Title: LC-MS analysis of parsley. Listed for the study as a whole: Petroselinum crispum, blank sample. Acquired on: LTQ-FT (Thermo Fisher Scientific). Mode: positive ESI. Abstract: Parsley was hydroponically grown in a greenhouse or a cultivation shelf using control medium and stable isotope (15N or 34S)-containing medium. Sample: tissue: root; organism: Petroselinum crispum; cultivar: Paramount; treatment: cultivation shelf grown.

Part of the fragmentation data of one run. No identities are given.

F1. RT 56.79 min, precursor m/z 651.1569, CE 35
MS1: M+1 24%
High (above 40% of base peak): 271.1047 519.2387
Low (below 10%): 433.1593 475.1741 565.1745

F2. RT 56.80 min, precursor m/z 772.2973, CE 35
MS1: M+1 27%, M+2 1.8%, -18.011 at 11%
High (above 40% of base peak): 625.2304 636.2534 643.3624 740.3496 754.1956
Mid (10-40%): 593.3383 611.3311 697.4769 718.3304 722.2799 736.3372
Low (below 10%): 271.0163 465.1447 565.4606 575.3407 589.2885 607.2658 679.5864 696.7814

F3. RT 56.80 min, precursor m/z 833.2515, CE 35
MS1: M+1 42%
High (above 40% of base peak): 271.0968 519.1740
Low (below 10%): 433.1252 520.2355 585.2962

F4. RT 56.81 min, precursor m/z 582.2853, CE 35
High (above 40% of base peak): 421.2820
Mid (10-40%): 427.2978 439.2734 453.3481 563.3922 564.3203
Low (below 10%): 409.1813 435.2934 507.2711

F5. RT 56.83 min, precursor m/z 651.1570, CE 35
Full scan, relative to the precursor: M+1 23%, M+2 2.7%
High (above 40% of base peak): 271.0713 519.1503
Low (below 10%): 433.1645 475.2460 565.1595

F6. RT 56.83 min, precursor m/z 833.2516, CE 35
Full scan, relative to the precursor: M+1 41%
High (above 40% of base peak): 271.0758 519.1659
Low (below 10%): 433.1190 520.2224 585.2318

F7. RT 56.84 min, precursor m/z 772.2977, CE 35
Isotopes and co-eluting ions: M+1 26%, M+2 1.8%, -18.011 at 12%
High (above 40% of base peak): 625.3101 636.2498 722.3027 740.2996 754.2256
Mid (10-40%): 593.3558 611.2737 643.3877 697.3502 718.3430 736.2835
Low (below 10%): 565.2598 575.4271 607.2471 610.4843 642.6613 665.3817 679.3751

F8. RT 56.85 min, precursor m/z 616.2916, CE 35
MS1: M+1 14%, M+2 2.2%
High (above 40% of base peak): 437.2632 598.3270
Mid (10-40%): 257.1285 277.1849 455.3392 473.1407 597.6958
Low (below 10%): 215.0163 231.1049 438.3106 454.6848 469.3046 541.4449 566.2117 584.2579

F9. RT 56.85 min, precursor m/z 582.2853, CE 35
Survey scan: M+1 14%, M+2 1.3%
High (above 40% of base peak): 421.3109 564.3644
Mid (10-40%): 427.2565 439.3203 453.1906 507.3765 563.3342
Low (below 10%): 404.3943 409.3324 412.3576 428.2728 435.2847

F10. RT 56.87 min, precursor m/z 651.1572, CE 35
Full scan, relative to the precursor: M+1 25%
High (above 40% of base peak): 271.0511 519.1459
Low (below 10%): 433.1420 565.1771

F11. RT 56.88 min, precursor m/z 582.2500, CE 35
High (above 40% of base peak): 421.3484 563.3492 564.3109
Mid (10-40%): 409.3116 427.2103 439.2823 453.2454 507.2935
Low (below 10%): 404.3915 412.2241 435.2596 545.3063 546.3791

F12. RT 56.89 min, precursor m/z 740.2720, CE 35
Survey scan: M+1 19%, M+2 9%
High (above 40% of base peak): 593.4008 722.2661
Mid (10-40%): 611.3669 665.3158 721.6371
Low (below 10%): 433.1681 443.2383 554.2679 610.6231 647.3862

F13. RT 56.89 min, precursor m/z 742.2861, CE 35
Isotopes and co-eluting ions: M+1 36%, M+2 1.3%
High (above 40% of base peak): 725.2778
Mid (10-40%): 596.3076 597.3586 614.3257 726.2798
Low (below 10%): 595.4515 615.3655

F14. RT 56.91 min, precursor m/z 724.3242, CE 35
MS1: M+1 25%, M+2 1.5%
High (above 40% of base peak): 417.3516
Mid (10-40%): 595.2685 706.3365
Low (below 10%): 238.9915 389.4605 400.3883 449.3688 577.3719 649.3054 705.3001 707.4802

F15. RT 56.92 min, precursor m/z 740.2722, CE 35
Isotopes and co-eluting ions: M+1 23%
High (above 40% of base peak): 593.4042 722.2082
Mid (10-40%): 611.1678
Low (below 10%): 665.3865

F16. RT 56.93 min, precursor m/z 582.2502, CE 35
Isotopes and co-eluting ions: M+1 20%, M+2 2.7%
High (above 40% of base peak): 421.2596 563.3116 564.3647
Mid (10-40%): 427.2433 453.2670 507.2306
Low (below 10%): 404.3423 409.2133 412.3024 428.3123 435.3767 439.2333 545.4756 546.4488

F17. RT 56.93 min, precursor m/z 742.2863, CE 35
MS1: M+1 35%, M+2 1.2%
High (above 40% of base peak): 725.2762
Mid (10-40%): 596.3126 597.3104 614.3474 726.2776
Low (below 10%): 595.3262

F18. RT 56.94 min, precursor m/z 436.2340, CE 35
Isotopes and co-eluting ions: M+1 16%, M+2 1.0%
High (above 40% of base peak): 353.1697 417.3191 418.3578
Mid (10-40%): 371.7753 420.4134
Low (below 10%): 173.9992 177.0184 271.1426 306.7327 308.3055 335.2277 363.3754 370.7788 389.6646 398.7510 400.4416 419.6933 427.4387

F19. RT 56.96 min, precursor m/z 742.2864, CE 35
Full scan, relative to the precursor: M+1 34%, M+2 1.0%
High (above 40% of base peak): 595.2440 724.3247
Mid (10-40%): 613.4038 723.4904
Low (below 10%): 492.3386 649.2321 667.4549

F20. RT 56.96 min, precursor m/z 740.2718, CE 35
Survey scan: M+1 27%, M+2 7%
High (above 40% of base peak): 593.3978 722.3422
Mid (10-40%): 611.3159 721.6317
Low (below 10%): 665.3964

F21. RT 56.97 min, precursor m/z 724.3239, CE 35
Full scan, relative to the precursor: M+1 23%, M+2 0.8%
High (above 40% of base peak): 417.3948 595.3297
Mid (10-40%): 416.7720 705.3075 706.5239
Low (below 10%): 239.1514 389.1871 400.3408 449.3798 492.4124 503.4445 577.3165 594.6921 631.3130 649.4684 657.5742 658.7319 707.4053

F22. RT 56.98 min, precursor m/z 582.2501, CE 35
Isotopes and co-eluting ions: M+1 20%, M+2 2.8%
High (above 40% of base peak): 563.3655 564.3293
Mid (10-40%): 421.2614 427.2362
Low (below 10%): 404.2612 409.2081 412.1957 428.2294 435.2828 453.3430 507.4146 545.3231 546.3205

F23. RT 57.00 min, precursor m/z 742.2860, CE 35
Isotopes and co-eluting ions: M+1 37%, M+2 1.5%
High (above 40% of base peak): 595.1986 724.3151
Mid (10-40%): 613.2791 723.4594
Low (below 10%): 612.2408 649.4661 667.4176

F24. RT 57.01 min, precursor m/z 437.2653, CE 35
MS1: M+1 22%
High (above 40% of base peak): 420.3122
Low (below 10%): 353.0772

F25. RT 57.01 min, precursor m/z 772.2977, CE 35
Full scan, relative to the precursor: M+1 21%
High (above 40% of base peak): 756.3157
Mid (10-40%): 741.3189 755.4175
Low (below 10%): 626.2657 627.3548 637.3504 644.3250 737.2712

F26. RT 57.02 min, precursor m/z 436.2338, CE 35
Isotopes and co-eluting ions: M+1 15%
High (above 40% of base peak): 353.1568 417.3085 418.2935
Mid (10-40%): 371.7341 420.4341
Low (below 10%): 308.2544 370.9223 398.7632 400.3078 427.1735

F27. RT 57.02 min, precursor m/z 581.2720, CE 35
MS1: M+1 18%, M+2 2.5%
High (above 40% of base peak): 563.3486
Mid (10-40%): 427.2919 562.6077
Low (below 10%): 409.2944 545.3168 564.3351

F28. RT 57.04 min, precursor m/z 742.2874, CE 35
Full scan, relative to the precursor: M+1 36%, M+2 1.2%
High (above 40% of base peak): 595.3508 724.3104
Mid (10-40%): 594.5715 613.3023 723.4599
Low (below 10%): 449.3371 492.3116 577.2228 612.4684 649.4613 667.4568 706.4177

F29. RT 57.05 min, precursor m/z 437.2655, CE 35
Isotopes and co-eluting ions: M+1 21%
High (above 40% of base peak): 420.3180
Low (below 10%): 353.1292

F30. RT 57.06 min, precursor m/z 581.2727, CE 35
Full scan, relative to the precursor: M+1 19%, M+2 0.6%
High (above 40% of base peak): 563.3743
Mid (10-40%): 409.2433 427.2316 562.5328
Low (below 10%): 503.3088 521.3600 545.3391
